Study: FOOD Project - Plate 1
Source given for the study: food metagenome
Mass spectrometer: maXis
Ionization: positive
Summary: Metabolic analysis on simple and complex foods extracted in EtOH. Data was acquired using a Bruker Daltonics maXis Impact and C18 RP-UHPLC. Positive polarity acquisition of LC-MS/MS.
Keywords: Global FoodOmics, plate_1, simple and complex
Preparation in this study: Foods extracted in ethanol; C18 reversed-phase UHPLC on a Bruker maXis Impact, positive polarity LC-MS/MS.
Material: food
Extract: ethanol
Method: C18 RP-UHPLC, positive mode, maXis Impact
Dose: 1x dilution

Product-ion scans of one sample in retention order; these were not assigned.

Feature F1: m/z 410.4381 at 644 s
Ion m/z;relative abundance
158.1561;10
186.1835;6
410.4379;100

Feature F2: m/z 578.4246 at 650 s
Ion m/z;relative abundance
126.0376;100
127.0398;6
128.0318;4
296.1680;88
297.1700;16
298.1678;4

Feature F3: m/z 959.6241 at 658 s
Ion m/z;relative abundance
133.0869;2
177.1131;3
283.2641;61
284.2669;11
285.2672;3
871.5671;2
893.5861;2
894.0806;2
916.5997;2
938.1194;2
957.1509;3
957.6474;4
959.6227;100

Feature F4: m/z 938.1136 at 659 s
Ion m/z;relative abundance
133.0871;4
283.2633;44
284.2671;11
285.2745;2
935.1165;2
935.6018;2
938.1117;100

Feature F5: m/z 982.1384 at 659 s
Ion m/z;relative abundance
133.0851;4
283.2644;46
284.2691;8
587.4222;3
915.6044;8
916.1031;7
916.6128;4
982.1392;100

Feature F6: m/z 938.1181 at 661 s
Ion m/z;relative abundance
109.1015;1
133.0838;2
239.2330;1
283.2644;54
284.2676;7
481.2720;2
871.5287;1
871.5726;3
872.0743;3
915.5990;2
916.0958;2
916.6091;2
935.1611;2
938.1140;100

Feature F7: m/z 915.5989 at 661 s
Ion m/z;relative abundance
89.0605;2
133.0862;3
239.2391;3
283.2647;42
284.2682;12
285.2691;2
525.2849;1
675.4587;2
719.5003;1
850.0589;1
893.5841;2
904.5874;1
913.6206;2
915.5987;100

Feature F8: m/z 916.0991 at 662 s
Ion m/z;relative abundance
133.0877;1
239.2387;1
283.2634;39
284.2674;6
285.2641;2
437.2368;1
849.5613;1
850.0687;2
893.5798;2
894.0897;1
913.1177;1
913.6210;2
914.1281;1
916.0988;100

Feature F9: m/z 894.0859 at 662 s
Ion m/z;relative abundance
89.0610;1
133.0874;3
177.1119;1
239.2365;1
283.2639;41
284.2693;10
285.2722;2
393.2091;1
437.2336;1
481.2621;1
499.3529;1
828.0600;1
891.5972;2
894.0879;100

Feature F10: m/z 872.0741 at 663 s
Ion m/z;relative abundance
89.0597;1
133.0862;1
177.1139;1
239.2335;1
283.2639;39
284.2686;10
285.2737;1
437.2407;1
481.2680;1
543.3873;1
587.4170;1
869.6001;2
872.0741;100

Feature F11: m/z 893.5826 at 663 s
Ion m/z;relative abundance
89.0607;1
133.0857;2
177.1124;1
239.2344;2
283.2630;41
284.2658;10
285.2677;1
393.2081;1
481.2628;2
543.3877;1
871.5807;1
872.0593;1
891.1140;1
893.5831;100

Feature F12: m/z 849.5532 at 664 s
Ion m/z;relative abundance
81.0702;1
87.0427;1
133.0869;2
239.2349;1
283.2646;42
284.2674;9
285.2600;1
847.0826;1
849.5555;100

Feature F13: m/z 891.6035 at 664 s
Ion m/z;relative abundance
89.0592;2
133.0847;5
177.1138;4
239.2368;2
240.2423;3
283.2640;100
284.2676;16
285.2699;3
481.2681;2
543.3946;3
805.5277;2
806.0327;2
828.0487;3
891.6080;3

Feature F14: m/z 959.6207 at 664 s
Ion m/z;relative abundance
283.2638;63
284.2658;12
849.5428;7
871.5671;21
872.0701;30
872.5726;26
893.5787;34
894.0839;21
894.5851;22
895.0851;6
895.5984;5
915.5968;10
916.1088;5
959.6209;100

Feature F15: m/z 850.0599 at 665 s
Ion m/z;relative abundance
85.1014;1
95.0842;1
133.0869;1
239.2368;1
261.1315;1
283.2634;41
284.2668;10
285.2743;3
437.2385;2
455.3247;1
543.4008;1
827.5477;1
848.5373;1
850.0587;100

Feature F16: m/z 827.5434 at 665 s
Ion m/z;relative abundance
85.0996;2
89.0582;2
133.0861;2
239.2361;3
283.2636;38
284.2669;12
285.2710;2
827.5441;100

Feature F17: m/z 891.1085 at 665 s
Ion m/z;relative abundance
89.0601;4
133.0871;6
177.1129;3
239.2399;3
283.2632;100
284.2682;16
437.2308;3
481.2612;4
525.2849;3
675.4460;2
805.5255;4
806.0371;3
806.5355;3
827.5439;6

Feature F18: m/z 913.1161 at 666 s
Ion m/z;relative abundance
133.0849;8
283.2631;100
284.2655;24
481.2562;6
525.2883;10
827.5458;22
828.0583;15
828.5453;4
849.5641;20
850.0633;19
850.5721;13
871.5566;5
913.1210;5

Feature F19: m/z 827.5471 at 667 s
Ion m/z;relative abundance
133.0844;2
239.2370;2
283.2646;39
284.2667;6
285.2705;2
305.1535;1
365.1035;1
437.2335;1
455.3342;2
827.5445;100

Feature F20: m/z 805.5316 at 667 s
Ion m/z;relative abundance
133.0840;2
283.2641;41
284.2650;5
805.5333;100

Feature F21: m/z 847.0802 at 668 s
Ion m/z;relative abundance
87.0451;3
133.0853;4
239.2409;5
283.2640;100
284.2709;23
285.2679;4
393.2091;2
419.2295;3
437.2368;4
499.3652;2
543.3899;3
783.5203;5
845.3319;3

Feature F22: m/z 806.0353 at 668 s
Ion m/z;relative abundance
239.2322;3
283.2644;33
284.2671;8
639.4951;2
806.0344;100

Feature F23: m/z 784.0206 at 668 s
Ion m/z;relative abundance
283.2639;41
284.2694;7
784.0211;100

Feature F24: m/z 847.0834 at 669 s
Ion m/z;relative abundance
133.0858;5
177.1134;2
283.2644;100
284.2666;18
285.2648;3
349.1823;2
437.2350;6
455.3358;2
481.2625;4
784.0245;2
847.0842;2

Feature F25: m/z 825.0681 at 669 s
Ion m/z;relative abundance
95.0868;5
109.1023;3
133.0873;5
177.1109;4
239.2378;4
283.2635;100
284.2672;26
285.2672;3
393.2110;4
481.2639;4
822.2405;3
822.5671;4
822.9037;4
823.2315;3

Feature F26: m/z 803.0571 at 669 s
Ion m/z;relative abundance
95.0879;4
117.0927;4
133.0858;3
239.2433;5
261.1338;2
283.2640;100
284.2654;15
285.2685;4

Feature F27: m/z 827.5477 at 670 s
Ion m/z;relative abundance
89.0600;1
95.0864;1
109.1032;1
133.0862;1
217.1057;1
239.2397;1
283.2641;36
284.2665;6
393.2073;1
437.2386;2
455.3379;1
499.3622;1
543.3879;1
827.5458;100

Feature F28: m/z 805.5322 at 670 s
Ion m/z;relative abundance
95.0854;1
133.0862;1
177.1104;1
239.2379;2
243.1207;1
283.1956;1
283.2644;37
284.2678;6
285.2696;1
349.1813;1
393.2060;1
455.3375;1
631.4325;1
805.5339;100

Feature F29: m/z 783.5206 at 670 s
Ion m/z;relative abundance
133.0855;1
239.2334;2
283.2637;33
284.2672;7
762.0161;1
783.5183;100

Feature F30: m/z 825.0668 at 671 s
Ion m/z;relative abundance
89.0595;2
133.0859;4
177.1110;2
239.2380;5
240.2379;2
283.2649;100
284.2685;19
285.2718;3
393.2097;2
437.2323;4
455.3364;3
481.2664;3
525.2852;3
822.5792;2

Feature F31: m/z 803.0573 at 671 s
Ion m/z;relative abundance
83.0860;2
95.0851;4
109.1014;3
133.0853;4
239.2358;7
283.2643;100
284.2695;18
285.2648;3
455.3359;3
543.3867;2

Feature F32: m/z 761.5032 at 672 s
Ion m/z;relative abundance
283.2637;38
284.2714;5
639.5064;5
761.5028;100

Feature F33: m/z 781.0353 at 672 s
Ion m/z;relative abundance
283.2656;100
284.2651;21

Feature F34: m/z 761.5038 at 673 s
Ion m/z;relative abundance
283.2639;25
761.5028;100

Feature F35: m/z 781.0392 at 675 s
Ion m/z;relative abundance
133.0856;9
239.2355;11
283.2106;7
283.2642;100
284.2675;15

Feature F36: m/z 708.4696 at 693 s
Ion m/z;relative abundance
283.2657;49
284.2683;8
589.4806;4
708.4741;100

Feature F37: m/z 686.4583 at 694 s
Ion m/z;relative abundance
283.2629;36
284.2654;7
629.4704;5
686.4594;100

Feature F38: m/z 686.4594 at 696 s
Ion m/z;relative abundance
283.2648;27
284.2693;7
615.4931;4
616.4930;2
686.4617;100

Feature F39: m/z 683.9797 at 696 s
Ion m/z;relative abundance
283.2654;100
284.2667;46
615.4960;24
616.4967;27

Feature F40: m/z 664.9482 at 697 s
Ion m/z;relative abundance
283.2661;31
284.2670;6
664.9474;100

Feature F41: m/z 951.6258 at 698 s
Ion m/z;relative abundance
89.0622;2
133.0864;3
283.2628;20
284.2667;7
311.2950;30
312.2986;6
393.2109;2
481.2623;3
864.0682;3
886.0863;2
949.6448;2
951.6241;100

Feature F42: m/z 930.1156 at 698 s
Ion m/z;relative abundance
89.0601;2
133.0865;2
283.2646;17
284.2634;2
311.2936;16
312.2991;7
481.2610;1
864.0640;1
908.1186;1
927.1312;1
927.6347;2
930.1117;100

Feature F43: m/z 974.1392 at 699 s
Ion m/z;relative abundance
133.0884;4
177.1155;2
283.2628;19
284.2645;3
311.2952;17
312.2980;4
481.2629;2
907.5889;2
908.0944;2
908.5987;2
971.1573;1
971.6701;2
972.1750;2
974.1406;100

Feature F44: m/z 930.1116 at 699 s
Ion m/z;relative abundance
133.0854;4
261.1369;2
283.2628;19
284.2684;4
311.2938;21
312.2944;4
349.1850;1
525.2935;1
864.0823;1
927.1447;2
927.5944;1
927.6395;1
928.0986;1
930.1130;100

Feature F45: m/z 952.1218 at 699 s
Ion m/z;relative abundance
133.0862;3
283.2636;22
284.2642;6
311.2455;1
311.2946;22
312.2981;6
525.2853;1
885.5829;3
886.0901;1
949.1478;2
949.6422;2
950.1041;1
950.1552;1
952.1261;100

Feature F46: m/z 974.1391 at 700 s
Ion m/z;relative abundance
133.0846;3
177.1113;1
239.2414;1
283.2630;25
284.2661;5
311.2938;23
312.2989;5
886.0779;2
907.5987;3
908.0953;3
971.1627;3
971.6531;5
972.1616;2
974.1400;100

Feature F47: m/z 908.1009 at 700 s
Ion m/z;relative abundance
133.0855;1
283.2628;19
284.2663;4
285.2708;1
311.2950;20
312.2961;5
313.2952;1
481.2602;1
525.2883;1
897.6204;1
905.0687;1
905.6161;1
906.1162;2
908.1003;100

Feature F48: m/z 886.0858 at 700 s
Ion m/z;relative abundance
95.0863;1
133.0873;1
283.2631;18
284.2680;4
311.2940;19
312.3006;4
313.3054;1
437.2326;1
481.2733;1
675.4617;1
763.4941;1
883.0995;1
883.6068;1
886.0859;100

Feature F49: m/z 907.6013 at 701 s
Ion m/z;relative abundance
89.0610;2
133.0855;3
239.2417;1
283.2632;20
284.2675;3
311.2958;17
312.2997;5
437.2318;1
481.2673;1
841.5523;1
842.0571;1
905.1105;1
905.5944;1
907.5989;100

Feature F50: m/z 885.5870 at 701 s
Ion m/z;relative abundance
89.0592;1
109.1010;1
133.0850;2
239.2397;1
283.2634;16
284.2646;3
305.1551;1
311.2949;20
312.2985;3
437.2383;1
481.2666;1
499.3534;1
883.1067;1
885.5861;100

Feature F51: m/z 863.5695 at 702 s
Ion m/z;relative abundance
133.0859;3
239.2364;1
283.2641;17
284.2656;4
311.2964;15
312.3002;2
571.4183;1
861.0992;1
863.5734;100

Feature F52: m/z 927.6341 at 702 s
Ion m/z;relative abundance
89.0560;6
133.0859;12
177.1129;5
239.2378;5
283.2643;98
284.2675;17
311.2938;100
312.2969;25
481.2685;4
525.2959;4
842.0520;4
863.5692;4
918.6047;4
927.6313;8

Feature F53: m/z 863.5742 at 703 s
Ion m/z;relative abundance
89.0609;1
133.0853;2
177.1121;1
283.2638;18
284.2649;3
311.2952;19
312.2983;4
437.2385;1
481.2608;1
861.5822;1
863.5737;100

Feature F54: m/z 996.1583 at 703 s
Ion m/z;relative abundance
133.0872;2
283.2646;25
284.2657;6
311.2935;23
312.2972;4
907.6028;3
908.0992;4
908.5916;3
929.6161;10
930.1215;9
930.6154;6
993.1693;2
993.6747;5
996.1531;100

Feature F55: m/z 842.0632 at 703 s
Ion m/z;relative abundance
217.1099;2
283.2644;16
284.2706;5
311.2491;3
311.2955;14
312.2963;4
842.0636;100

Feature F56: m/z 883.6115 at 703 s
Ion m/z;relative abundance
133.0851;9
239.2387;6
267.2676;4
283.2654;99
284.2399;4
284.2690;30
311.2952;100
312.3000;22
437.2331;4
525.2850;4
631.4391;4
883.6221;6

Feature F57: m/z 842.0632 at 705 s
Ion m/z;relative abundance
283.2647;14
284.2694;4
311.2470;1
311.2958;14
312.3007;4
525.2927;2
842.0628;100

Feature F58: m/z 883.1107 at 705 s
Ion m/z;relative abundance
97.1026;4
133.0877;10
177.1098;5
239.2396;5
283.2643;100
284.2650;18
285.2718;3
311.2962;79
312.2994;24
331.1768;3
349.1815;4
481.2585;9
819.5447;4
875.1019;5

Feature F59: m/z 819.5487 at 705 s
Ion m/z;relative abundance
283.2671;12
284.2697;3
311.2949;14
312.2985;4
819.5474;100

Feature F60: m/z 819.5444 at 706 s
Ion m/z;relative abundance
283.2633;14
284.2694;3
311.2940;15
312.2963;4
819.5482;100
